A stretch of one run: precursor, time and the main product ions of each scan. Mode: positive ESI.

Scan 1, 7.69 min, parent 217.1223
[108.992 <3%>, 115.076 <2%>, 121.081 <5%>, 133.102 <5%>, 135.118 <3%>, 138.133 <3%>, 149.024 <15%>, 151.176 <2%>, 155.176 <7%>, 156.204 <7%>, 157.107 <20%>, 158.014 <18%>, 159.169 <4%>, 161.125 <10%>, 171.157 <7%>, 173.116 <16%>, 175.180 <17%>, 175.906 <41%>, 189.151 <39%>, 199.058 <100%>, 199.938 <6%>]

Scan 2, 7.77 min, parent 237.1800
[109.070 <7%>, 113.050 <4%>, 123.075 <3%>, 149.051 <4%>, 151.057 <3%>, 153.109 <3%>, 161.078 <3%>, 163.184 <3%>, 167.153 <2%>, 175.176 <2%>, 177.135 <19%>, 179.121 <9%>, 181.050 <2%>, 191.128 <6%>, 195.003 <40%>, 201.122 <5%>, 209.105 <3%>, 219.127 <100%>, 219.933 <3%>]

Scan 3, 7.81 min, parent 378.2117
[93.069 <4%>, 95.043 <5%>, 99.033 <18%>, 101.118 <12%>, 111.051 <9%>, 113.054 <13%>, 115.024 <12%>, 121.097 <5%>, 123.012 <10%>, 125.117 <4%>, 137.099 <6%>, 139.099 <4%>, 141.101 <12%>, 142.127 <4%>, 151.141 <4%>, 155.107 <8%>, 156.963 <7%>, 171.080 <6%>, 197.098 <4%>, 208.161 <5%>, 220.128 <5%>, 248.152 <12%>, 266.269 <6%>, 277.249 <29%>, 292.283 <6%>, 294.139 <4%>, 301.039 <5%>, 315.247 <10%>, 322.277 <6%>, 327.290 <4%>, 332.244 <10%>, 333.113 <6%>, 335.296 <7%>, 342.237 <5%>, 360.220 <100%>, 361.187 <28%>]

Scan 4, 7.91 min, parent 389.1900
[97.110 <5%>, 98.070 <2%>, 105.043 <100%>, 106.038 <61%>, 107.036 <13%>, 119.024 <8%>, 120.139 <4%>, 126.998 <15%>, 128.023 <7%>, 129.040 <5%>, 137.046 <3%>, 145.128 <6%>, 145.972 <2%>, 147.029 <3%>, 187.206 <2%>, 203.169 <2%>, 233.183 <4%>, 234.157 <5%>, 235.151 <5%>, 246.199 <3%>, 247.080 <4%>, 263.119 <6%>, 264.091 <10%>, 265.169 <15%>, 266.139 <8%>, 267.188 <10%>, 281.212 <6%>, 282.100 <25%>, 283.118 <52%>, 329.276 <5%>, 331.311 <3%>, 333.248 <2%>, 353.307 <3%>, 370.443 <6%>, 371.285 <17%>, 372.298 <6%>]

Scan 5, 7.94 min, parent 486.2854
[100.123 <9%>, 105.053 <2%>, 267.159 <5%>, 281.020 <5%>, 360.205 <4%>, 369.100 <6%>, 387.168 <100%>, 398.182 <3%>, 410.393 <2%>, 411.403 <2%>, 412.269 <2%>, 423.329 <3%>, 426.269 <6%>, 428.315 <5%>, 451.337 <6%>, 467.502 <3%>, 468.306 <23%>, 469.279 <19%>, 477.905 <5%>]

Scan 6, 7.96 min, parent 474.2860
[105.017 <5%>, 123.089 <3%>, 140.053 <29%>, 151.096 <2%>, 169.148 <2%>, 263.136 <2%>, 267.130 <3%>, 281.223 <6%>, 323.158 <3%>, 325.304 <4%>, 335.282 <12%>, 361.236 <26%>, 362.259 <100%>, 363.085 <4%>, 369.259 <7%>, 372.288 <2%>, 374.249 <8%>, 375.277 <5%>, 387.152 <94%>, 387.988 <3%>, 390.195 <2%>, 397.380 <2%>, 400.321 <3%>, 411.251 <4%>, 413.304 <4%>, 414.259 <10%>, 415.088 <2%>, 416.298 <6%>, 423.378 <3%>, 429.338 <3%>, 438.278 <2%>, 439.346 <8%>, 442.338 <3%>, 456.244 <24%>, 457.245 <23%>, 466.091 <2%>]

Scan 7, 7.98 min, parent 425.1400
[123.043 <6%>, 193.147 <6%>, 195.110 <6%>, 237.251 <6%>, 239.227 <11%>, 240.163 <5%>, 277.212 <5%>, 279.121 <19%>, 280.238 <5%>, 281.221 <5%>, 289.202 <9%>, 293.160 <5%>, 295.208 <15%>, 297.251 <8%>, 305.201 <6%>, 307.230 <5%>, 308.293 <9%>, 309.211 <39%>, 322.275 <15%>, 323.204 <70%>, 324.218 <71%>, 325.244 <8%>, 337.354 <6%>, 350.303 <5%>, 351.275 <11%>, 363.384 <5%>, 365.182 <33%>, 367.304 <13%>, 377.354 <5%>, 379.349 <22%>, 380.292 <26%>, 381.289 <45%>, 389.296 <18%>, 406.383 <11%>, 407.305 <100%>, 408.329 <40%>]

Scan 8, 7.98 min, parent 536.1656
[142.122 <13%>, 143.126 <3%>, 149.045 <51%>, 160.133 <8%>, 167.055 <19%>, 221.084 <9%>, 223.063 <10%>, 225.042 <3%>, 239.095 <7%>, 281.051 <59%>, 299.061 <100%>, 326.965 <2%>, 341.017 <8%>, 344.976 <22%>, 355.069 <2%>, 359.028 <15%>, 415.036 <46%>, 503.108 <3%>]

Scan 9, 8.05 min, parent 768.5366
[329.344 <21%>, 334.204 <13%>, 376.896 <16%>, 392.339 <18%>, 393.389 <100%>, 395.473 <11%>, 484.368 <18%>, 487.686 <13%>, 495.538 <14%>, 511.318 <20%>, 512.740 <12%>, 523.442 <13%>, 525.333 <14%>, 544.350 <14%>, 564.312 <23%>, 568.112 <17%>, 576.475 <12%>, 579.315 <24%>, 634.363 <14%>, 638.382 <15%>, 639.693 <14%>, 640.598 <12%>, 646.537 <12%>, 648.451 <18%>, 669.599 <11%>, 670.216 <15%>, 683.560 <17%>, 685.427 <17%>, 709.530 <27%>, 710.528 <14%>, 724.597 <21%>, 732.594 <20%>, 733.526 <28%>, 749.928 <24%>, 750.946 <97%>, 751.835 <82%>]

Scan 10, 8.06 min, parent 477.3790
[102.085 <100%>, 376.264 <54%>, 377.243 <31%>, 378.232 <6%>, 459.215 <3%>]

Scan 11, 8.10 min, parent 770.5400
[199.157 <22%>, 200.027 <23%>, 215.177 <17%>, 339.364 <34%>, 372.441 <21%>, 395.336 <56%>, 396.289 <25%>, 457.337 <21%>, 479.384 <39%>, 481.452 <17%>, 497.446 <29%>, 535.523 <23%>, 554.710 <22%>, 570.370 <58%>, 577.506 <17%>, 596.454 <22%>, 610.485 <28%>, 612.108 <29%>, 621.364 <26%>, 624.582 <25%>, 629.656 <31%>, 635.698 <17%>, 640.426 <17%>, 683.568 <34%>, 685.447 <20%>, 686.944 <32%>, 689.534 <21%>, 707.935 <32%>, 717.628 <27%>, 726.057 <17%>, 734.609 <23%>, 735.373 <27%>, 742.622 <17%>, 752.120 <69%>, 752.898 <41%>, 753.805 <100%>]

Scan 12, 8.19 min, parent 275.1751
[149.104 <2%>, 215.163 <2%>, 217.230 <6%>, 218.179 <7%>, 219.082 <100%>, 231.208 <3%>, 247.129 <5%>, 257.130 <15%>, 258.209 <2%>]

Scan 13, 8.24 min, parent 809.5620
[362.144 <5%>, 376.252 <22%>, 412.165 <6%>, 432.140 <17%>, 433.163 <15%>, 434.143 <100%>, 435.082 <7%>, 457.401 <6%>, 495.410 <5%>, 523.656 <9%>, 527.274 <6%>, 536.302 <5%>, 544.616 <5%>, 551.207 <5%>, 553.122 <6%>, 578.525 <5%>, 582.352 <6%>, 593.927 <5%>, 607.440 <7%>, 637.220 <6%>, 650.522 <8%>, 663.395 <6%>, 664.607 <6%>, 685.441 <6%>, 695.068 <9%>, 703.537 <5%>, 738.163 <5%>, 749.065 <6%>, 750.430 <8%>, 752.269 <9%>, 763.966 <7%>, 766.616 <5%>, 774.118 <7%>, 782.996 <8%>, 791.475 <20%>, 792.639 <5%>]

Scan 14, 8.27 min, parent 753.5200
[302.177 <5%>, 376.259 <60%>, 377.262 <100%>, 378.264 <55%>, 425.500 <2%>]

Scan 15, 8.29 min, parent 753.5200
[376.253 <56%>, 377.235 <100%>, 378.226 <55%>, 378.832 <3%>]

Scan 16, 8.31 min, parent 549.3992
[98.096 <13%>, 156.138 <100%>, 174.149 <31%>, 376.259 <8%>]

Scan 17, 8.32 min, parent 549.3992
[156.119 <11%>, 174.166 <21%>, 376.303 <55%>, 531.436 <100%>, 532.086 <4%>]

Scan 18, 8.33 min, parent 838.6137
[208.153 <32%>, 289.266 <21%>, 405.283 <17%>, 409.781 <85%>, 432.266 <17%>, 479.360 <22%>, 504.435 <26%>, 505.544 <18%>, 537.710 <26%>, 565.546 <38%>, 596.391 <22%>, 603.459 <17%>, 616.525 <21%>, 651.280 <17%>, 653.656 <58%>, 682.136 <18%>, 699.227 <18%>, 718.539 <32%>, 739.610 <30%>, 740.694 <32%>, 745.571 <20%>, 750.292 <21%>, 751.734 <47%>, 753.910 <23%>, 754.612 <17%>, 762.599 <31%>, 767.620 <22%>, 776.303 <25%>, 778.424 <23%>, 780.420 <21%>, 785.525 <20%>, 802.413 <23%>, 806.615 <35%>, 820.744 <100%>, 821.722 <40%>, 829.778 <49%>]

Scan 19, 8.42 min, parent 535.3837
[142.122 <100%>, 160.133 <70%>, 376.259 <15%>]

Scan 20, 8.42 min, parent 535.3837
[142.076 <8%>, 160.109 <14%>, 376.253 <75%>, 376.889 <5%>, 517.414 <100%>]

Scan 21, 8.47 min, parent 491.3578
[116.077 <24%>, 376.269 <100%>, 377.189 <2%>, 433.352 <11%>]

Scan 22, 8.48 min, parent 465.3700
[376.273 <100%>, 377.258 <61%>, 378.277 <67%>, 379.256 <4%>, 391.340 <4%>, 392.099 <2%>, 403.453 <3%>, 405.364 <5%>, 407.247 <3%>, 408.996 <2%>, 419.439 <3%>, 429.392 <4%>, 433.175 <2%>, 446.740 <4%>, 447.353 <13%>, 448.457 <3%>]

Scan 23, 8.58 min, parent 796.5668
[211.071 <19%>, 292.079 <14%>, 321.063 <12%>, 399.214 <13%>, 421.452 <100%>, 422.202 <16%>, 495.430 <13%>, 502.775 <23%>, 518.115 <10%>, 523.529 <60%>, 533.769 <15%>, 549.710 <11%>, 551.511 <17%>, 568.265 <16%>, 579.658 <23%>, 622.198 <12%>, 628.376 <18%>, 654.806 <13%>, 656.506 <22%>, 682.309 <19%>, 693.385 <18%>, 694.458 <24%>, 704.129 <11%>, 710.074 <22%>, 712.086 <19%>, 733.383 <15%>, 734.742 <24%>, 736.495 <20%>, 737.313 <11%>, 740.006 <11%>, 750.256 <14%>, 753.449 <32%>, 774.791 <13%>, 778.424 <75%>, 779.291 <40%>, 785.807 <25%>]

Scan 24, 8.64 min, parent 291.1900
[125.064 <3%>, 126.126 <2%>, 141.117 <3%>, 149.043 <10%>, 151.068 <2%>, 153.019 <3%>, 189.140 <6%>, 207.178 <2%>, 208.239 <2%>, 209.158 <100%>, 217.174 <2%>, 218.211 <11%>, 219.181 <2%>, 229.243 <2%>, 231.095 <9%>, 233.256 <4%>, 234.163 <2%>, 235.265 <2%>, 245.267 <5%>, 249.294 <3%>, 255.262 <5%>, 263.192 <9%>, 273.214 <24%>, 274.211 <50%>, 275.222 <11%>]

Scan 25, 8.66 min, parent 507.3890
[131.120 <4%>, 132.106 <100%>, 309.275 <2%>, 376.299 <25%>, 377.370 <5%>, 420.462 <5%>, 447.280 <7%>, 456.409 <9%>, 462.812 <2%>, 471.283 <2%>, 489.367 <25%>, 490.191 <3%>]

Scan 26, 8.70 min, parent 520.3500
[127.115 <3%>, 144.131 <12%>, 145.060 <45%>, 301.223 <3%>, 373.268 <4%>, 376.417 <6%>, 377.307 <15%>, 378.280 <10%>, 379.371 <7%>, 434.337 <2%>, 459.537 <3%>, 460.388 <100%>, 461.279 <3%>, 462.365 <3%>, 485.340 <3%>, 502.327 <14%>, 503.424 <31%>]

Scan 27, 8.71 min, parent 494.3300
[118.051 <30%>, 118.997 <100%>, 307.196 <3%>, 376.242 <15%>, 377.245 <15%>, 378.311 <7%>, 379.333 <8%>, 381.299 <3%>, 382.324 <2%>, 392.274 <3%>, 393.331 <3%>, 409.107 <3%>, 419.355 <3%>, 434.224 <4%>, 435.277 <5%>, 436.367 <5%>, 459.280 <3%>, 460.418 <18%>, 476.326 <17%>, 477.279 <8%>, 484.703 <2%>]

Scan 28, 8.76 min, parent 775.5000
[398.257 <50%>, 399.263 <100%>, 400.257 <56%>]

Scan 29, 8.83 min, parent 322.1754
[133.096 <6%>, 140.151 <6%>, 149.154 <6%>, 151.108 <4%>, 152.096 <3%>, 154.168 <3%>, 164.823 <5%>, 181.135 <4%>, 194.208 <4%>, 196.175 <12%>, 201.114 <5%>, 203.235 <5%>, 220.139 <6%>, 226.227 <4%>, 238.133 <33%>, 240.233 <4%>, 248.056 <40%>, 261.238 <8%>, 262.216 <11%>, 263.253 <13%>, 264.242 <14%>, 266.219 <47%>, 276.289 <9%>, 277.177 <14%>, 278.242 <8%>, 279.292 <6%>, 280.245 <4%>, 287.272 <4%>, 288.265 <6%>, 291.232 <20%>, 292.232 <12%>, 293.219 <4%>, 303.251 <46%>, 304.201 <100%>, 305.232 <15%>, 306.279 <4%>]

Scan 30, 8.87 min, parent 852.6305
[268.338 <14%>, 311.163 <20%>, 423.200 <13%>, 465.204 <19%>, 520.762 <13%>, 537.677 <13%>, 551.724 <88%>, 579.578 <44%>, 580.327 <13%>, 620.280 <14%>, 646.488 <15%>, 668.157 <13%>, 682.271 <13%>, 692.386 <16%>, 693.367 <15%>, 703.320 <21%>, 706.799 <20%>, 722.573 <19%>, 723.323 <26%>, 751.242 <26%>, 752.444 <19%>, 763.923 <27%>, 765.780 <26%>, 767.293 <20%>, 768.120 <19%>, 792.264 <24%>, 794.577 <25%>, 805.681 <15%>, 808.319 <31%>, 810.232 <16%>, 816.400 <26%>, 817.631 <22%>, 821.003 <23%>, 834.616 <96%>, 835.638 <100%>, 840.240 <17%>]

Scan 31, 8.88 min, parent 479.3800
[102.050 <9%>, 103.070 <5%>, 104.088 <16%>, 376.269 <100%>, 377.263 <5%>, 378.276 <10%>, 419.376 <2%>, 421.287 <3%>, 435.333 <4%>, 443.370 <3%>, 461.329 <12%>, 462.389 <3%>, 470.028 <2%>]

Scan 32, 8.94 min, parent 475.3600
[100.112 <62%>, 102.128 <17%>, 376.259 <100%>, 475.363 <14%>]

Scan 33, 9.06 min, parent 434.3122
[106.891 <6%>, 123.118 <5%>, 166.949 <4%>, 209.130 <4%>, 220.817 <4%>, 236.108 <4%>, 256.948 <5%>, 376.259 <100%>, 380.330 <10%>, 381.314 <35%>, 383.767 <4%>, 397.073 <4%>, 398.340 <13%>, 399.327 <6%>, 416.351 <17%>, 434.314 <53%>]

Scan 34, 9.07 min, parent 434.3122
[99.030 <3%>, 123.155 <2%>, 209.257 <2%>, 211.052 <4%>, 229.219 <4%>, 255.230 <2%>, 266.099 <2%>, 269.338 <3%>, 272.099 <2%>, 297.133 <3%>, 320.262 <4%>, 332.227 <3%>, 333.199 <3%>, 335.251 <2%>, 346.303 <5%>, 349.220 <4%>, 363.322 <17%>, 364.026 <3%>, 371.329 <6%>, 374.208 <3%>, 375.395 <5%>, 376.278 <100%>, 377.334 <13%>, 381.406 <79%>, 389.226 <4%>, 390.154 <3%>, 392.338 <3%>, 398.394 <11%>, 399.368 <14%>, 402.482 <2%>, 415.338 <7%>, 416.344 <71%>, 417.375 <31%>]

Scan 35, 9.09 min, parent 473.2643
[175.152 <7%>, 195.220 <6%>, 255.171 <9%>, 267.212 <5%>, 269.179 <5%>, 297.254 <6%>, 323.200 <5%>, 339.284 <5%>, 341.260 <5%>, 343.137 <7%>, 353.270 <5%>, 357.335 <12%>, 371.380 <7%>, 374.292 <60%>, 375.107 <6%>, 383.359 <8%>, 385.305 <7%>, 389.322 <5%>, 397.457 <6%>, 399.383 <6%>, 409.453 <6%>, 410.202 <6%>, 412.686 <11%>, 413.331 <18%>, 414.225 <6%>, 415.294 <18%>, 427.369 <8%>, 429.177 <8%>, 430.428 <5%>, 437.135 <10%>, 438.171 <12%>, 445.082 <8%>, 454.547 <17%>, 455.396 <100%>, 456.436 <40%>, 464.961 <6%>]

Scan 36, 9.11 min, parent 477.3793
[102.107 <100%>, 376.280 <67%>, 377.288 <30%>, 378.304 <9%>, 390.344 <3%>, 419.392 <3%>, 439.335 <2%>, 459.240 <12%>, 460.294 <8%>]

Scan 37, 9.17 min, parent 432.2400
[267.143 <3%>, 321.018 <4%>, 322.905 <5%>, 330.263 <2%>, 344.159 <5%>, 358.342 <2%>, 369.372 <4%>, 372.356 <4%>, 374.344 <8%>, 386.288 <2%>, 387.193 <21%>, 397.369 <3%>, 414.264 <25%>, 415.253 <100%>]

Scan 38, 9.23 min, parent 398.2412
[119.161 <13%>, 120.131 <6%>, 195.147 <3%>, 217.192 <3%>, 219.109 <3%>, 237.277 <4%>, 247.224 <4%>, 250.258 <3%>, 271.159 <5%>, 293.269 <4%>, 300.190 <4%>, 310.240 <3%>, 312.348 <5%>, 317.267 <3%>, 320.269 <3%>, 321.191 <4%>, 324.223 <4%>, 335.333 <12%>, 338.380 <9%>, 339.248 <13%>, 340.389 <9%>, 342.206 <4%>, 346.390 <4%>, 352.256 <13%>, 353.340 <12%>, 354.192 <6%>, 355.237 <3%>, 356.341 <7%>, 357.288 <4%>, 362.843 <5%>, 366.401 <5%>, 368.266 <5%>, 380.241 <100%>, 381.259 <76%>, 381.986 <4%>, 389.869 <19%>]

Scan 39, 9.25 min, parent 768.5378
[261.151 <16%>, 361.337 <18%>, 384.188 <19%>, 393.234 <33%>, 428.436 <16%>, 434.124 <23%>, 441.201 <22%>, 443.204 <17%>, 467.363 <26%>, 484.537 <17%>, 535.999 <19%>, 564.445 <21%>, 600.300 <21%>, 608.410 <19%>, 609.359 <17%>, 627.801 <21%>, 652.363 <17%>, 653.470 <17%>, 654.355 <18%>, 672.141 <16%>, 679.561 <15%>, 681.185 <17%>, 682.492 <18%>, 683.390 <27%>, 692.544 <26%>, 694.539 <21%>, 706.758 <20%>, 708.158 <33%>, 709.101 <39%>, 710.792 <44%>, 713.655 <17%>, 732.635 <29%>, 733.362 <65%>, 750.317 <66%>, 751.129 <100%>, 760.485 <16%>]

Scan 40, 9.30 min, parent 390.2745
[209.194 <4%>, 223.099 <5%>, 292.323 <4%>, 293.203 <24%>, 302.078 <7%>, 306.151 <100%>, 307.155 <56%>, 308.150 <26%>, 313.231 <13%>, 314.207 <4%>, 316.173 <20%>, 327.127 <5%>, 330.201 <4%>, 331.315 <4%>, 332.300 <7%>, 344.298 <6%>, 348.254 <6%>, 354.313 <6%>, 355.246 <9%>, 360.394 <7%>, 362.250 <5%>, 371.448 <10%>, 372.269 <97%>, 373.229 <27%>]

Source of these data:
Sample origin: Homo sapiens
Instrument: LTQ Orbitrap Velos
Preparation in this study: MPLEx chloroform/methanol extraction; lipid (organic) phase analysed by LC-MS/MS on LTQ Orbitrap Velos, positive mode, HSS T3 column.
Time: 0 h
Extract: MPLEx chloroform/methanol, organic phase
Material: primary human airway epithelial cells
Treatment: icMERS-CoV infection
Method: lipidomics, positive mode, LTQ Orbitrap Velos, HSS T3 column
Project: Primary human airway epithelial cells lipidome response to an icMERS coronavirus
